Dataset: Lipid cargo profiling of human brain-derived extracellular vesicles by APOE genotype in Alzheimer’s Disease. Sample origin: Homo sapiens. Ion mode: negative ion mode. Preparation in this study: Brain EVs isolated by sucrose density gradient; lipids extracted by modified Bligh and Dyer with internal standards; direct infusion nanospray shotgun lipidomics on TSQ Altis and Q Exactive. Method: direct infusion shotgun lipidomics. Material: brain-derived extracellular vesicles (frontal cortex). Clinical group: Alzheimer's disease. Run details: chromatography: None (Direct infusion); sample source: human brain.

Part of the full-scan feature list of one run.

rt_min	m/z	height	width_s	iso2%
2.67	779.521	8.7e4	10	-
2.67	654.496	8.6e4	4	-
2.67	687.608	8.5e4	10	-
2.67	628.481	7.9e4	4	-
2.67	811.570	6.8e4	3	-
2.67	841.537	6.5e4	6	-
2.68	762.507	9.0e4	4	-
2.68	694.476	8.9e4	23	-
2.68	835.648	8.5e4	5	-
2.68	892.951	7.3e4	3	-
2.69	727.475	7.7e4	9	-
2.72	660.555	7.0e4	4	-
2.74	875.931	8.9e4	4	-
2.74	851.528	8.6e4	6	-
2.75	570.466	7.6e4	4	-
2.76	701.997	8.0e4	8	-
2.80	801.567	8.4e4	3	-
2.80	779.521	7.8e4	3	-
2.80	934.944	7.6e4	10	-
2.80	683.540	7.5e4	3	-
2.81	554.955	7.7e4	9	-
2.81	868.608	7.3e4	6	-
2.82	594.342	8.6e4	9	-
2.82	912.569	7.1e4	5	-
2.84	701.496	7.8e4	5	-
2.86	833.649	8.5e4	8	-
2.86	731.489	8.1e4	7	-
2.87	788.583	8.8e4	6	-
2.87	634.337	7.7e4	2	-
2.87	830.520	7.4e4	4	-
2.87	861.598	7.2e4	3	-
2.88	899.531	7.0e4	4	-
2.89	660.524	8.3e4	4	-
2.91	682.576	7.9e4	3	-
2.93	687.608	8.7e4	15	-
2.93	845.612	7.5e4	5	-
2.93	672.589	7.3e4	4	-
2.96	902.548	8.9e4	14	-
2.96	759.942	7.9e4	6	-
2.97	619.918	9.0e4	6	-
